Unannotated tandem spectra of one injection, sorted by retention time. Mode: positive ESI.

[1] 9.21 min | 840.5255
[146.9818,56] [184.0723,100] [185.0753,22] [658.4622,20] [723.4891,37] [724.4930,25]
[782.5585,32] [783.5569,24] [784.5294,33] [785.5589,21]

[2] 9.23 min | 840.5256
[109.1078,10] [146.9838,12] [184.0735,100] [185.0752,12] [186.0876,9] [599.5006,20]
[723.4925,10] [724.4892,9] [782.5675,35] [783.5793,32]

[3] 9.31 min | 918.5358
[184.0746,24] [201.0885,17] [311.3047,16] [577.5299,17] [723.4768,25] [723.5249,18]
[782.5681,100] [783.5674,43] [783.6737,19] [799.5295,16]

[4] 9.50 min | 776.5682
[184.0735,100] [337.2739,12] [362.2677,11] [390.2700,12] [721.4849,11] [762.5823,15]
[770.6113,12] [772.6191,27] [773.6092,14] [774.5301,11]

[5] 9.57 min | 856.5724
[125.0008,13] [184.0721,100] [184.1008,13] [185.0986,13] [305.9785,15] [575.5247,14]
[798.5378,13] [800.5129,13] [854.6881,19] [856.5745,29]

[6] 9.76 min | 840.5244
[104.1103,17] [146.9828,29] [184.0730,100] [215.1267,17] [267.3170,17] [577.5123,23]
[599.4926,30] [723.4924,30] [782.5685,94] [783.5747,36]

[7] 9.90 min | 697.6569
[83.0903,10] [184.0714,17] [184.0990,10] [339.2929,12] [360.3218,100] [361.3268,17]
[364.2616,17] [499.1680,9] [553.3531,10] [695.4910,12]

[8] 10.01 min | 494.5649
[147.0160,9] [203.1120,8] [212.9949,7] [242.2915,7] [268.2962,8] [270.3221,8]
[272.2472,7] [272.2964,8] [338.2170,10] [494.5666,100]

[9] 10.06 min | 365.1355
[97.0442,100] [104.0069,49] [105.0292,65] [105.8600,51] [168.0395,54] [168.0807,55]
[276.1281,52] [319.1542,72] [329.1754,62] [365.1348,52]

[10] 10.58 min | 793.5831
[184.0731,100] [195.0039,12] [403.0693,11] [439.1756,11] [490.2542,12] [536.9277,12]
[581.8997,11] [725.5494,12] [733.5190,26] [734.5225,12]

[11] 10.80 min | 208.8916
[49.0488,13] [83.0632,13] [94.0640,13] [96.0266,13] [106.0666,17] [124.0892,16]
[148.0872,21] [150.0653,100] [166.0944,14] [206.1518,12]

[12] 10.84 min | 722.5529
[120.9670,23] [146.9829,14] [163.1488,12] [164.0063,18] [184.0695,18] [411.0512,13]
[542.4842,33] [666.5037,16] [667.4869,14] [722.5539,100]

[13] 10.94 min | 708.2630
[184.0751,10] [434.1206,9] [551.3259,10] [667.2344,100] [668.2411,41] [669.2308,60]
[670.2372,28] [671.2244,14] [687.2454,11] [708.2556,15]

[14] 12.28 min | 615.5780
[167.0539,15] [175.0006,15] [176.0718,33] [184.9036,15] [193.1570,17] [216.9200,20]
[307.0019,17] [347.2442,15] [356.0723,20] [615.5801,100]

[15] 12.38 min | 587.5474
[134.0262,14] [147.0138,13] [193.0882,12] [218.9206,17] [221.1574,12] [223.9480,13]
[226.9527,20] [350.7540,19] [385.8454,13] [587.5494,100]

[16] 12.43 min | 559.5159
[104.0070,15] [158.9657,22] [162.9975,15] [220.9516,15] [226.9866,16] [242.8432,15]
[276.9680,15] [304.1879,15] [415.2006,15] [559.5143,100]

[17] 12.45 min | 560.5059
[75.1037,18] [122.0210,17] [132.9858,16] [162.9995,21] [201.0129,15] [337.1000,18]
[383.1367,14] [426.0783,16] [426.7433,16] [560.5082,100]

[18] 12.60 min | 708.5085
[216.9226,21] [495.2642,54] [496.2654,24] [551.3267,100] [552.3345,32] [553.3379,20]
[607.3918,76] [608.3940,54] [663.4482,49] [664.4572,23]

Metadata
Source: Homo sapiens
Mass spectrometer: maXis
Study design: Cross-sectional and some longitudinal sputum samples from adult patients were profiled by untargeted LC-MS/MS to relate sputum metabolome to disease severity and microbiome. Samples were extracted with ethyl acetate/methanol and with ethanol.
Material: sputum
Method: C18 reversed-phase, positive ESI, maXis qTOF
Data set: Cross Sectional CF Sputum Samples
